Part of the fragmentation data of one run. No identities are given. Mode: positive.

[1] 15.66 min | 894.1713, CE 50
767.4481 (999)

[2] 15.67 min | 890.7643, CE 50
441.1933 (209), 445.2084 (255), 467.1885 (279), 476.2638 (218), 484.2872 (197), 524.2468 (190), 538.2235 (203), 553.3113 (506), 607.3433 (200), 620.8511 (186), 621.3494 (192), 637.3304 (266), 654.3577 (841), 655.3538 (429), 656.3697 (265), 749.4444 (258), 759.9113 (181), 767.4405 (999), 768.4468 (485), 772.4277 (328), 772.9290 (282), 773.4302 (201), 775.4369 (182), 795.4108 (182), 813.4218 (249), 820.4825 (318), 866.5049 (444), 867.5059 (219)

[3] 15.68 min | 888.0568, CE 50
536.9175 (999)

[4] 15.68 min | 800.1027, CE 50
627.8501 (999)

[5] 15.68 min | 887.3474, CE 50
110.0715 (999), 120.0813 (398), 129.1019 (338), 210.0560 (254), 858.9500 (271)

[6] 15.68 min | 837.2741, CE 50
110.0713 (999), 129.1023 (419), 139.9277 (225), 681.7921 (185)

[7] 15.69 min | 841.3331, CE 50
467.1883 (326), 524.2410 (210), 538.2239 (220), 546.2543 (270), 553.3089 (382), 554.3033 (232), 592.3193 (162), 607.3503 (168), 636.8468 (214), 637.3248 (242), 654.3555 (791), 655.3611 (352), 656.3683 (250), 693.3760 (162), 749.4427 (255), 767.4395 (999), 768.4460 (403), 772.4233 (309), 772.9257 (250), 775.4268 (224), 813.4390 (183), 820.4805 (283), 831.1397 (164)

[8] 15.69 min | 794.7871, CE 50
110.0716 (999), 194.4146 (562), 272.4632 (677), 504.2736 (536)

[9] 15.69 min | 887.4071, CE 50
407.5070 (999)

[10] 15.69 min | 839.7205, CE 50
94.0999 (184), 110.0714 (999), 120.0809 (366), 129.1025 (281)

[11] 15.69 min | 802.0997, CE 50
406.5989 (988), 489.5435 (970), 562.8174 (999)

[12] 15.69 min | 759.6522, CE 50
759.3055 (999), 3200.9363 (675)

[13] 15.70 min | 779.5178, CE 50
708.9023 (999)

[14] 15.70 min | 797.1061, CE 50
425.2234 (207), 445.2076 (198), 466.2763 (199), 467.1888 (414), 538.2263 (280), 546.2603 (198), 553.3066 (339), 554.2953 (202), 592.3246 (200), 612.3845 (251), 621.3463 (292), 636.8487 (367), 637.3275 (393), 654.3581 (889), 655.3571 (259), 656.3678 (367), 671.3663 (316), 693.3725 (315), 708.3572 (206), 726.3867 (330), 749.4367 (291), 767.4425 (999), 768.4456 (421), 772.4333 (308), 778.4329 (251)

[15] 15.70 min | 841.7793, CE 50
400.1619 (204), 405.2279 (202), 425.2179 (220), 441.1925 (209), 467.1892 (480), 471.2628 (199), 476.2591 (211), 524.2429 (242), 538.2220 (281), 553.3103 (433), 610.3190 (251), 621.3439 (217), 637.3264 (264), 638.3295 (222), 654.3544 (943), 655.3583 (306), 656.3707 (270), 726.3928 (256), 749.4447 (243), 750.4310 (346), 751.4357 (201), 767.4388 (999), 768.4467 (426), 772.4271 (328), 772.9268 (416), 795.4127 (267), 820.4790 (429), 828.4548 (204)

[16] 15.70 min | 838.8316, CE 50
110.0714 (999), 120.0809 (381), 176.5595 (189), 194.6867 (158), 214.3864 (165), 228.4397 (200), 266.0299 (162), 350.4438 (207)

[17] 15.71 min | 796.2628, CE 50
629.5739 (974), 718.9592 (897), 767.4362 (999)

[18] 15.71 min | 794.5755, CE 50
84.0805 (551), 99.1215 (504), 110.0714 (999), 211.9811 (584), 337.0350 (657), 532.4490 (584), 615.7177 (488)

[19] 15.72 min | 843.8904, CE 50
441.1965 (611), 502.9168 (617), 654.3527 (999), 722.3310 (692), 767.4383 (974)

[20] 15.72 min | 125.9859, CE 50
64.0868 (414), 84.9599 (402), 108.0445 (999)

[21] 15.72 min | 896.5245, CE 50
458.2241 (393), 569.6606 (397), 654.3589 (999)

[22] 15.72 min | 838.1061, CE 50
94.1316 (338), 110.0715 (999), 120.0814 (323), 306.3071 (304)

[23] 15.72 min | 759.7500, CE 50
433.5130 (773), 759.7562 (999)

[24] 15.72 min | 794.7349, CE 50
84.0814 (428), 86.6542 (422), 110.0715 (999), 126.7919 (512), 169.2805 (469), 228.4267 (682), 723.2374 (447)

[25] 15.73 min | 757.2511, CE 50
467.1866 (442), 524.2495 (580), 553.3040 (624), 621.3378 (511), 636.8522 (401), 637.3287 (418), 654.3642 (999)

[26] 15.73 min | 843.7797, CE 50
654.3592 (999)

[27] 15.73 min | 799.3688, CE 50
767.4380 (999), 768.4377 (500)

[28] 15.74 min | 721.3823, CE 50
554.2888 (999), 566.6136 (952)

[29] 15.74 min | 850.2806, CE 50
407.5674 (999), 738.3647 (773)

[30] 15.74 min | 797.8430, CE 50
467.1918 (531), 518.4744 (482), 553.3173 (606), 654.3567 (999), 767.4383 (645)

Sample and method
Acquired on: Thermo Orbitrap Exploris 240
Run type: pooled QC
This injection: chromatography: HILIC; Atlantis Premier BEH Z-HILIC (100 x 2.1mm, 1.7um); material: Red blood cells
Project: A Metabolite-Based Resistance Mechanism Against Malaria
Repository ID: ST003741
